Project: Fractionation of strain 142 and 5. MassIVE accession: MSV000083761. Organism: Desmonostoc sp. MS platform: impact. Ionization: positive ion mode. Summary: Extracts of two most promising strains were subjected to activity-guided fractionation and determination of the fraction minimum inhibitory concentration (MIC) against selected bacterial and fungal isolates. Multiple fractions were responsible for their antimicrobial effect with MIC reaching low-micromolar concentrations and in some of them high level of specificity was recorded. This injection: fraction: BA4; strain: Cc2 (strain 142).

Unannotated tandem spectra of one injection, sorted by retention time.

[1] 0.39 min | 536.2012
> 70 % | 334.164
10–30 % | 178.949, 332.149, 335.168, 336.180, 458.188, 460.203
≤ 10 % | 224.053, 278.103, 352.172, 412.173, 414.193

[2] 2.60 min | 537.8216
> 70 % | 334.163
10–30 % | 178.950, 335.167, 336.181, 458.190, 460.202
≤ 10 % | 238.068, 304.103, 337.188, 412.180, 414.198, 462.225

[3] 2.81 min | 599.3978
> 70 % | 599.398
10–30 % | 184.173, 216.127, 298.205
≤ 10 % | 102.092, 117.092, 299.204, 302.203, 385.272, 459.276, 499.311

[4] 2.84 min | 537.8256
> 70 % | 334.165
30–70 % | 335.166, 336.183
10–30 % | 178.950, 458.187, 460.195
≤ 10 % | 412.182, 414.196, 462.213

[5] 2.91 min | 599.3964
> 70 % | 599.395
10–30 % | 184.171, 216.127
≤ 10 % | 102.094, 117.092, 298.203, 385.280, 500.319

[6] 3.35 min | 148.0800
> 70 % | 103.055
30–70 % | 131.051
10–30 % | 104.058, 116.910, 132.053
≤ 10 % | 102.047, 105.071, 117.914, 118.906, 134.922, 135.928, 136.918, 138.917, 148.080

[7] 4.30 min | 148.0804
> 70 % | 103.055
30–70 % | 131.051
10–30 % | 104.059, 134.922
≤ 10 % | 102.048, 105.072, 105.982, 116.912, 132.054, 136.921

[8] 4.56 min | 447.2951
> 70 % | 447.300
30–70 % | 149.025
10–30 % | 141.166
≤ 10 % | 167.037, 254.944, 445.285

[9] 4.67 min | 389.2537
> 70 % | 389.256
10–30 % | 229.969
≤ 10 % | 149.026, 150.953, 152.952, 179.937, 199.947, 228.969, 230.911, 230.967, 232.908, 250.923, 309.933, 310.925, 387.245

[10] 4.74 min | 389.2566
> 70 % | 389.257
10–30 % | 150.953, 230.966
≤ 10 % | 197.949, 228.966, 232.914, 309.918, 310.928, 327.924, 387.245

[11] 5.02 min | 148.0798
> 70 % | 103.055
30–70 % | 131.051
10–30 % | 104.058, 132.054
≤ 10 % | 102.046, 105.071, 106.074, 116.912, 130.069, 134.924, 136.918, 148.081

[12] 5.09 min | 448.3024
> 70 % | 149.025
30–70 % | 448.303
10–30 % | 150.030
≤ 10 % | 167.038

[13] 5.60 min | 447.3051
> 70 % | 149.026, 447.299
≤ 10 % | 141.164, 150.030, 167.037

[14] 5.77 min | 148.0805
> 70 % | 103.055
30–70 % | 131.051
10–30 % | 104.059
≤ 10 % | 102.046, 105.071, 106.073, 130.066, 132.055, 134.923, 148.077

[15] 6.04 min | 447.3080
> 70 % | 149.025
10–30 % | 141.166
≤ 10 % | 150.031, 167.038, 445.278

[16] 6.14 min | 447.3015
> 70 % | 149.025, 447.300
10–30 % | 150.029
≤ 10 % | 141.168, 167.036, 445.280

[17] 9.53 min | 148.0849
> 70 % | 103.055
30–70 % | 131.051
10–30 % | 104.059, 132.055
≤ 10 % | 105.071, 116.913

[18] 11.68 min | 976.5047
> 70 % | 759.394
30–70 % | 760.397
10–30 % | 761.391
≤ 10 % | 195.117, 200.106, 420.170, 421.177, 424.201, 762.392, 915.492, 958.491

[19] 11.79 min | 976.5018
> 70 % | 759.393
30–70 % | 760.398
10–30 % | 761.395
≤ 10 % | 195.117, 198.072, 200.107, 204.088, 366.145, 420.174, 422.172, 424.205, 565.294, 731.391, 762.398, 915.483, 958.494, 959.481

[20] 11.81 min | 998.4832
> 70 % | 998.486
≤ 10 % | 204.091, 739.456, 996.570

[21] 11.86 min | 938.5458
> 70 % | 739.448
30–70 % | 740.454
10–30 % | 390.244, 400.225
≤ 10 % | 200.109, 209.132, 401.227, 741.451, 895.542

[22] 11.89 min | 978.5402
> 70 % | 978.539
≤ 10 % | 759.393, 760.397, 761.390

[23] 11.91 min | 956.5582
> 70 % | 739.447
30–70 % | 740.452
10–30 % | 400.229
≤ 10 % | 157.100, 164.109, 200.107, 209.131, 390.243, 391.246, 401.232, 422.248, 517.311, 741.453, 895.540, 896.535, 938.551, 939.544

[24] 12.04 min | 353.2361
> 70 % | 353.236
10–30 % | 273.929
≤ 10 % | 211.928, 227.925, 228.932, 255.920, 351.220

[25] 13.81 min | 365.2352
> 70 % | 365.236
≤ 10 % | 117.092, 363.219

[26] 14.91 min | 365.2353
> 70 % | 365.235
≤ 10 % | 117.093, 278.099

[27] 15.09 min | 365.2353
> 70 % | 365.236
≤ 10 % | 363.223

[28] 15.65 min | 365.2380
> 70 % | 365.236
≤ 10 % | 117.092, 363.219

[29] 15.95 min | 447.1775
> 70 % | 391.111
30–70 % | 149.026
10–30 % | 392.116, 445.284, 447.175
≤ 10 % | 150.029, 254.952, 335.049, 337.024, 393.091

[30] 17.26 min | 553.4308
> 70 % | 553.433
≤ 10 % | 355.268, 369.285, 517.410, 535.422

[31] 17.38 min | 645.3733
> 70 % | 333.140
10–30 % | 331.141, 334.145, 335.137, 351.153, 353.146
≤ 10 % | 185.015, 332.139, 336.139, 349.151, 352.154

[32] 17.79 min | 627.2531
> 70 % | 627.252
10–30 % | 625.244
≤ 10 % | 549.220, 609.243, 610.237

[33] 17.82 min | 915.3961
> 70 % | 915.394
≤ 10 % | 469.336, 553.237

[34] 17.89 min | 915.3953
> 70 % | 915.395
≤ 10 % | 469.345, 643.270

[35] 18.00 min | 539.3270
> 70 % | 539.326
≤ 10 % | 117.092, 537.349

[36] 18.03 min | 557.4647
> 70 % | 557.463
≤ 10 % | 327.151, 521.448, 522.455, 539.447

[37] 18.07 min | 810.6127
> 70 % | 184.076
30–70 % | 810.610

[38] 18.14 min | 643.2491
> 70 % | 643.248
10–30 % | 335.154, 556.237
≤ 10 % | 347.136, 348.232, 349.136, 349.240, 353.165, 373.235, 539.232, 555.230, 557.232, 583.223, 584.237, 585.249, 599.251, 606.383, 625.234, 641.270

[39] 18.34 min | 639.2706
> 70 % | 639.270
10–30 % | 341.213
≤ 10 % | 281.105, 295.122, 319.230, 335.157, 342.215, 343.195, 343.219, 344.201, 347.226, 367.142, 368.141, 381.158, 382.160, 453.182, 454.178, 467.194, 468.197, 539.218, 553.234, 554.236

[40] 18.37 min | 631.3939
> 70 % | 335.157
10–30 % | 336.158, 337.151, 629.267
≤ 10 % | 155.073, 279.237, 317.185, 319.231, 333.151, 333.245, 334.160, 335.224, 338.155, 351.164, 353.169, 353.211, 551.239, 552.240, 611.254, 612.257, 629.401, 631.389

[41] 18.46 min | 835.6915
> 70 % | 835.692
10–30 % | 184.077, 279.236, 539.325
≤ 10 % | 277.222, 318.248, 347.229, 389.345, 459.357, 461.367, 540.330, 557.456, 818.690

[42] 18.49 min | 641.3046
> 70 % | 641.306
30–70 % | 318.245
10–30 % | 347.225, 639.268
≤ 10 % | 281.105, 315.201, 319.219, 319.247, 345.210, 348.223, 367.138, 467.191, 487.336, 567.398, 606.368, 625.440

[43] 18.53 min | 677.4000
> 70 % | 335.157
10–30 % | 336.161, 337.153, 353.169
≤ 10 % | 195.034, 199.031, 213.021, 213.045, 267.092, 318.248, 321.120, 323.120, 333.157, 334.157, 347.224, 351.168, 354.173, 355.163, 381.164, 381.234, 383.170, 659.398

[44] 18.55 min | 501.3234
> 70 % | 501.325
≤ 10 % | 117.094, 302.192, 303.204, 430.274

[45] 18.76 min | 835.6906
> 70 % | 835.692
10–30 % | 184.076, 279.238
≤ 10 % | 280.240, 375.256, 459.346, 461.377, 555.455, 818.694

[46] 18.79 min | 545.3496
> 70 % | 545.353
10–30 % | 527.341
≤ 10 % | 267.194, 299.128, 301.135, 528.342, 543.335

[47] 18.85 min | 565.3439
> 70 % | 565.343
10–30 % | 563.380
≤ 10 % | 293.215, 319.225, 363.213

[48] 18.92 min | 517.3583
> 70 % | 515.326

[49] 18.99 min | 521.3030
> 70 % | 313.279
30–70 % | 239.241
10–30 % | 311.030, 314.282, 387.209
≤ 10 % | 95.086, 97.102, 109.103, 145.052, 176.973, 236.995, 240.244, 257.250, 275.134, 293.022, 313.025, 313.175, 331.291, 388.217, 389.206, 519.332, 519.360

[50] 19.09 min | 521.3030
> 70 % | 313.279
30–70 % | 239.242
10–30 % | 240.246, 257.250, 311.034, 314.281, 387.211
≤ 10 % | 97.029, 109.102, 176.972, 236.995, 275.135, 284.142, 293.022, 309.029, 313.030, 313.176, 331.287, 385.203, 389.208, 447.227, 475.227

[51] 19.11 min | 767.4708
> 70 % | 313.278, 521.302
30–70 % | 239.240, 331.289, 521.805, 522.303, 549.265, 551.261
10–30 % | 184.077, 240.245, 314.282, 332.294, 440.277, 519.803, 522.805, 523.304, 547.266, 550.269
≤ 10 % | 440.780, 441.272, 520.812, 552.264

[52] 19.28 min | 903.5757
> 70 % | 903.574

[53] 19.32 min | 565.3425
> 70 % | 565.343
30–70 % | 563.384
≤ 10 % | 313.280

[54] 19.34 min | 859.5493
> 70 % | 859.551
≤ 10 % | 184.075, 515.323, 857.531

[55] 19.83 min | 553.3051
> 70 % | 553.306
10–30 % | 377.271
≤ 10 % | 378.273, 551.382

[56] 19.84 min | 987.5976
> 70 % | 987.595
≤ 10 % | 985.581

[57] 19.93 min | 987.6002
> 70 % | 987.595
≤ 10 % | 985.568

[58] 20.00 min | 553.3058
> 70 % | 553.306
10–30 % | 377.272
≤ 10 % | 378.278

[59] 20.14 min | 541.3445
> 70 % | 541.342
≤ 10 % | 117.093, 133.090

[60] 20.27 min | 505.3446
> 70 % | 505.343
≤ 10 % | 503.334

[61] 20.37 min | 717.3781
> 70 % | 717.375
30–70 % | 184.076
≤ 10 % | 555.316

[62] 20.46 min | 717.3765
> 70 % | 717.378
30–70 % | 184.074
≤ 10 % | 555.312

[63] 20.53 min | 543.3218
> 70 % | 543.321
≤ 10 % | 117.091, 265.108, 541.351
